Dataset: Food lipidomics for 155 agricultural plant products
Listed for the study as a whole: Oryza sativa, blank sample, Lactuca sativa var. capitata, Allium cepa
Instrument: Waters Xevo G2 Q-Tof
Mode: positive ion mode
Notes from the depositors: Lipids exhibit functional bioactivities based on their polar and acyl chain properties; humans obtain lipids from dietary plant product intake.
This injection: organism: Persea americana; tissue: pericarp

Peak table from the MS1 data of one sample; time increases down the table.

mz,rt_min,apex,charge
517.2971,6.97,7.7e2,-
869.7311,6.97,6.8e2,1
871.7633,6.97,5.2e2,-
736.6550,6.97,4.7e2,-
895.7431,6.97,1.0e3,-
947.8149,6.97,7.9e2,-
449.3456,6.97,7.5e2,-
943.8010,6.97,4.7e2,-
803.7410,6.97,4.6e2,-
710.6277,6.98,1.1e3,-
718.6789,6.98,9.6e2,-
103.1095,6.98,6.3e2,-
1008.8361,6.98,6.3e2,-
714.5953,6.98,5.0e2,-
444.4095,6.98,5.0e2,-
903.7580,6.98,4.9e2,-
897.7481,6.98,1.6e3,-
983.7848,6.98,8.9e2,-
111.0906,6.98,5.6e2,-
975.8170,6.99,9.2e2,-
935.7540,6.99,8.2e2,-
948.8227,6.99,8.1e2,-
957.7850,6.99,8.1e2,-
880.7354,6.99,7.7e2,-
1036.8419,6.99,5.1e2,-
927.6916,6.99,5.0e2,-
939.7471,6.99,4.8e2,-
921.7719,6.99,4.7e2,-
934.7979,6.99,1.2e3,-
437.4734,6.99,7.8e2,-
808.5461,6.99,6.3e2,-
449.3371,6.99,5.2e2,-
979.7917,6.99,4.9e2,-
922.7496,6.99,4.7e2,-
479.5235,6.99,4.6e2,-
1008.8165,6.99,6.7e2,-
924.7717,7.00,1.5e3,-
898.7579,7.00,1.1e3,-
864.6162,7.00,5.9e2,-
920.7871,7.00,5.0e2,-
977.8181,7.00,4.5e2,-
949.8279,7.00,4.3e2,-
934.8333,7.00,1.2e3,-
895.7230,7.00,1.0e3,1
901.7622,7.00,5.0e2,-
182.1930,7.00,4.5e2,-
1035.8401,7.01,1.0e3,-
717.6898,7.01,7.4e2,-
929.7770,7.01,5.7e2,-
910.7590,7.01,5.6e2,-
436.4834,7.01,5.5e2,-
1039.7802,7.01,4.5e2,-
428.3709,7.01,4.4e2,-
862.7555,7.02,2.7e3,-
696.6493,7.02,1.8e3,1
661.6363,7.02,8.7e2,-
897.7639,7.02,7.8e2,-
779.6726,7.02,7.0e2,-
905.7881,7.02,6.8e2,-
958.7723,7.02,5.9e2,-
960.8311,7.02,5.6e2,-
882.7614,7.02,5.3e2,-
763.6584,7.02,4.5e2,-
923.7689,7.03,2.4e3,-
865.7834,7.03,1.2e3,-
947.7883,7.03,8.2e2,-
838.7697,7.03,5.1e2,-
701.5996,7.03,4.5e2,-
855.7489,7.03,4.3e2,-
171.1313,7.03,4.3e2,-
399.3453,7.03,1.8e3,-
907.2584,7.03,1.2e3,-
985.7941,7.03,6.7e2,-
876.7773,7.03,6.2e2,-
128.1048,7.03,5.9e2,-
838.7167,7.03,4.9e2,-
934.8064,7.03,2.3e3,-
188.9591,7.03,1.4e3,-
1035.8172,7.03,1.3e3,1
149.9350,7.03,1.2e3,-
973.8165,7.03,6.5e2,-
588.5297,7.03,5.2e2,-
860.7342,7.04,1.5e3,-
936.7789,7.04,9.1e2,-
957.8255,7.04,8.8e2,-
477.3573,7.04,7.3e2,-
946.7814,7.04,7.1e2,-
296.2584,7.04,6.9e2,-
925.7736,7.04,6.1e2,-
928.7872,7.04,5.2e2,-
886.6046,7.04,4.8e2,-
894.8029,7.04,1.5e3,-
660.6287,7.04,1.4e3,-
762.6568,7.04,8.9e2,-
766.6580,7.04,5.5e2,-
871.7342,7.04,4.8e2,-
972.5291,7.04,4.3e2,-
1039.7645,7.04,4.3e2,-
588.5383,7.04,4.3e2,-
1034.8174,7.05,1.3e3,-
931.8045,7.05,7.2e2,-
869.7146,7.05,6.5e2,-
905.8055,7.05,6.5e2,-
836.7365,7.05,1.1e3,1
519.2949,7.05,7.4e2,-
905.7689,7.05,6.1e2,-
909.2551,7.05,5.8e2,1
142.9403,7.05,4.5e2,-
1011.8568,7.06,1.5e3,-
1034.8316,7.06,1.4e3,1
836.7486,7.06,1.1e3,-
906.2591,7.06,1.1e3,-
937.7492,7.06,1.0e3,1
896.7379,7.06,1.0e3,-
228.2037,7.06,7.0e2,-
400.3491,7.06,6.8e2,-
199.1680,7.06,4.6e2,-
872.7592,7.06,4.3e2,-
980.7689,7.06,4.3e2,-
878.7945,7.06,4.3e2,-
887.7557,7.06,2.3e3,-
121.1218,7.06,1.5e3,-
251.1937,7.06,6.4e2,-
935.8196,7.06,5.3e2,-
128.1076,7.06,5.0e2,-
1026.8482,7.06,4.5e2,-
922.6876,7.07,8.1e2,-
904.8107,7.07,7.2e2,-
116.1070,7.07,6.9e2,-
371.3049,7.07,6.6e2,-
893.6940,7.07,5.2e2,-
951.8126,7.07,4.4e2,-
918.8137,7.07,1.4e3,-
1012.8541,7.07,9.6e2,-
974.8209,7.07,9.3e2,-
747.6065,7.07,6.9e2,-
836.7155,7.07,6.4e2,-
909.7892,7.07,6.3e2,-
779.6486,7.07,6.3e2,-
129.1081,7.07,5.5e2,-
449.3437,7.07,5.4e2,-
931.7900,7.07,1.1e3,-
149.0226,7.07,8.1e2,-
850.7724,7.07,6.6e2,-
973.8124,7.08,7.7e2,-
855.7375,7.08,7.0e2,-
954.7969,7.08,6.3e2,1
1000.8420,7.08,5.4e2,-
111.0904,7.08,5.2e2,-
925.7877,7.08,5.0e2,-
575.5637,7.08,1.3e3,-
930.8066,7.08,1.2e3,-
960.8192,7.08,6.8e2,-
149.0275,7.08,6.3e2,-
915.7763,7.08,6.0e2,-
927.7827,7.08,5.6e2,-
874.7455,7.08,5.3e2,-
975.8205,7.08,5.3e2,-
917.7218,7.09,6.2e2,-
800.7337,7.09,4.6e2,-
867.7997,7.09,5.8e2,-
421.3186,7.09,4.9e2,-
1065.7741,7.09,4.6e2,-
904.7815,7.10,1.4e3,-
946.7937,7.10,5.1e2,-
441.2948,7.10,5.1e2,-
911.7184,7.10,4.6e2,-
906.8024,7.10,1.0e3,-
1061.8479,7.10,9.9e2,-
937.7285,7.10,9.6e2,-
855.7461,7.10,8.2e2,-
921.7486,7.10,7.5e2,-
171.1478,7.10,7.1e2,-
922.7859,7.10,6.3e2,-
931.8026,7.11,1.5e3,-
897.7637,7.11,6.0e2,-
171.1318,7.11,5.5e2,-
982.8276,7.11,5.1e2,-
939.7952,7.11,4.3e2,-
149.9305,7.12,1.7e3,-
450.3563,7.12,7.5e2,-
861.7054,7.12,6.2e2,-
1015.7970,7.12,5.1e2,-
878.8044,7.12,4.7e2,-
1060.8422,7.12,1.6e3,-
950.8039,7.12,1.2e3,-
895.7210,7.12,1.0e3,-
517.3001,7.12,8.5e2,-
881.7634,7.12,7.7e2,-
877.7851,7.12,7.6e2,-
477.3611,7.12,7.4e2,-
957.8423,7.12,7.0e2,-
856.7600,7.12,5.8e2,-
1062.8343,7.12,5.0e2,-
846.7441,7.12,4.3e2,-
1010.8543,7.12,2.0e3,-
478.3642,7.12,7.8e2,-
954.8127,7.12,7.4e2,-
142.9392,7.12,7.1e2,-
915.7622,7.12,6.1e2,-
371.0977,7.12,5.0e2,-
427.3775,7.13,1.2e3,-
519.2992,7.13,4.7e2,-
730.6649,7.13,4.6e2,-
973.8170,7.13,4.4e2,-
871.5719,7.13,1.6e3,-
929.7841,7.13,1.1e3,-
924.8160,7.13,8.7e2,-
1012.8752,7.13,8.4e2,-
1026.8568,7.13,5.7e2,-
855.7212,7.13,5.5e2,-
420.3226,7.14,1.4e3,-
903.7744,7.14,1.2e3,-
865.7592,7.14,1.1e3,-
876.7851,7.14,9.6e2,-
734.6528,7.14,7.7e2,-
884.7887,7.14,7.1e2,-
856.7418,7.14,6.4e2,-
1065.7989,7.14,4.3e2,-
902.7916,7.14,4.3e2,-
895.7361,7.14,1.6e3,-
921.7491,7.14,1.0e3,-
715.6576,7.14,9.8e2,-
861.6971,7.14,7.6e2,-
930.8175,7.14,6.9e2,-
433.3320,7.14,5.6e2,-
871.7639,7.14,5.4e2,-
933.8288,7.15,1.4e3,-
638.5541,7.15,5.5e2,-
919.7373,7.15,5.1e2,-
882.7750,7.15,2.7e3,-
904.7948,7.15,1.7e3,-
867.7731,7.15,1.3e3,-
957.8224,7.15,9.1e2,-
887.7698,7.15,6.5e2,-
764.7175,7.15,6.5e2,-
519.2837,7.15,4.6e2,-
228.1956,7.16,2.5e3,-
855.5052,7.16,9.4e2,-
279.1565,7.16,7.6e2,-
922.7524,7.16,7.4e2,-
837.7307,7.16,5.6e2,-
1013.8525,7.16,5.2e2,-
1052.8825,7.16,5.0e2,-
750.6763,7.16,4.8e2,-
924.7832,7.16,4.6e2,-
944.7933,7.16,4.3e2,-
913.7490,7.16,2.4e3,-
727.6230,7.16,1.9e3,-
121.1208,7.16,1.7e3,-
188.9575,7.16,1.5e3,-
714.6544,7.16,1.3e3,-
847.2873,7.16,1.1e3,-
903.7914,7.16,8.9e2,-
103.1113,7.16,7.7e2,-
958.8074,7.16,7.1e2,-
927.7683,7.16,6.2e2,-
960.8473,7.16,4.9e2,-
846.2919,7.16,1.8e3,1
149.9332,7.16,1.6e3,-
883.7823,7.16,1.1e3,-
907.8064,7.17,1.0e3,-
866.7803,7.18,2.7e3,1
712.6467,7.18,9.4e2,-
676.6241,7.18,8.7e2,-
399.3514,7.19,1.9e3,-
149.9314,7.19,1.5e3,-
728.6232,7.19,1.1e3,-
872.5798,7.19,1.1e3,-
724.6669,7.21,1.7e3,-
913.7627,7.21,1.5e3,-
849.2764,7.21,4.4e2,-
748.6130,7.22,2.5e3,-
427.3743,7.23,1.3e3,1
875.7680,7.23,7.6e2,-
865.7026,7.23,6.5e2,-
171.1478,7.23,6.5e2,-
787.5929,7.23,5.2e2,-
478.3865,7.23,4.7e2,-
226.1840,7.23,4.3e2,-
957.7840,7.23,7.5e2,-
788.6827,7.23,6.5e2,-
738.6627,7.23,4.6e2,-
128.1051,7.23,4.3e2,-
929.7930,7.24,9.5e2,-
129.1049,7.24,9.4e2,-
872.7466,7.24,9.3e2,-
688.6374,7.24,7.8e2,-
960.8225,7.24,7.7e2,-
906.7984,7.24,7.5e2,-
896.7068,7.24,5.5e2,-
813.6482,7.24,1.8e3,-
420.3177,7.24,1.8e3,-
836.7423,7.24,7.7e2,1
937.8225,7.24,7.6e2,-
939.7634,7.24,7.3e2,-
976.8483,7.24,6.6e2,-
898.7421,7.24,6.5e2,-
1012.8498,7.24,6.0e2,-
449.3378,7.24,5.8e2,-
913.7504,7.25,1.5e3,-
899.7673,7.25,9.3e2,1
949.8162,7.25,9.0e2,-
865.7805,7.25,7.0e2,-
868.8062,7.25,4.4e2,-
930.8001,7.25,1.1e3,1
957.8303,7.25,6.3e2,-
941.7744,7.25,5.8e2,-
716.6869,7.25,4.6e2,-
710.6683,7.26,1.7e3,1
856.5204,7.26,1.2e3,-
1011.8601,7.26,1.1e3,-
897.7421,7.26,8.6e2,-
519.2949,7.26,8.2e2,-
904.8255,7.26,5.9e2,-
864.6886,7.26,5.8e2,-
923.7714,7.26,5.4e2,-
922.8182,7.26,5.2e2,-
102.0911,7.26,5.0e2,-
698.5909,7.26,2.0e3,-
688.6291,7.26,7.8e2,-
788.6943,7.26,6.3e2,-
749.6085,7.27,1.1e3,-
940.7757,7.27,9.8e2,-
814.6628,7.27,9.3e2,-
895.7940,7.27,8.7e2,-
690.6140,7.27,6.1e2,-
421.3229,7.27,5.0e2,-
806.7357,7.27,4.8e2,-
699.5834,7.28,1.3e3,1
738.6694,7.28,1.1e3,-
781.6293,7.28,6.3e2,-
771.6661,7.28,6.3e2,-
924.7800,7.28,6.2e2,-
1036.8518,7.28,5.8e2,1
671.5977,7.30,1.1e3,-
897.7529,7.30,9.9e2,-
960.8390,7.30,7.4e2,-
142.9375,7.30,6.9e2,-
171.1506,7.30,6.4e2,-
279.1583,7.31,8.2e2,-
738.6547,7.31,6.9e2,-
932.7564,7.33,2.6e3,-
1011.8585,7.33,1.4e3,-
749.6252,7.33,1.1e3,-
752.6555,7.33,1.1e3,-
925.7807,7.33,1.0e3,-
814.6783,7.33,6.3e2,-
862.7819,7.33,6.1e2,-
894.7175,7.33,5.5e2,-
600.5704,7.34,2.0e3,-
896.6823,7.34,1.9e3,-
957.8355,7.34,8.2e2,1
927.7925,7.34,5.4e2,-
982.8300,7.34,4.6e2,-
929.7953,7.35,9.7e2,-
853.7105,7.35,8.3e2,-
932.8241,7.35,7.5e2,-
923.7536,7.35,6.1e2,-
1007.8175,7.35,4.9e2,-
1052.8573,7.35,4.9e2,-
980.8025,7.37,1.2e3,-
149.0237,7.37,9.3e2,-
298.2722,7.37,7.6e2,-
907.7524,7.37,7.0e2,-
780.6715,7.37,6.5e2,-
852.6994,7.38,9.0e2,-
951.7970,7.38,7.1e2,-
576.5748,7.39,2.6e3,-
905.7963,7.39,7.8e2,-
961.8254,7.39,6.4e2,-
952.8173,7.39,5.1e2,-
420.3186,7.40,2.0e3,-
981.8065,7.40,1.1e3,-
129.1023,7.40,1.1e3,-
959.8439,7.40,6.8e2,-
400.3482,7.40,6.7e2,-
766.6418,7.40,5.1e2,-
964.7872,7.40,5.1e2,-
395.3681,7.40,4.8e2,-
867.7717,7.40,1.2e3,-
851.7270,7.40,1.1e3,-
690.4945,7.40,7.7e2,-
840.6867,7.40,7.2e2,-
279.1608,7.40,6.5e2,-
963.8080,7.40,6.4e2,-
921.8263,7.40,5.5e2,-
930.8154,7.40,5.1e2,-
953.7971,7.40,4.5e2,-
519.3090,7.40,4.4e2,-
170.1297,7.40,2.0e3,-
920.8106,7.40,1.7e3,-
933.8158,7.40,1.2e3,-
958.7997,7.40,6.7e2,-
309.2220,7.40,5.8e2,-
876.7769,7.40,5.7e2,-
736.6827,7.41,2.7e3,1
932.7841,7.41,1.9e3,-
852.7111,7.41,1.5e3,-
741.6336,7.41,6.0e2,-
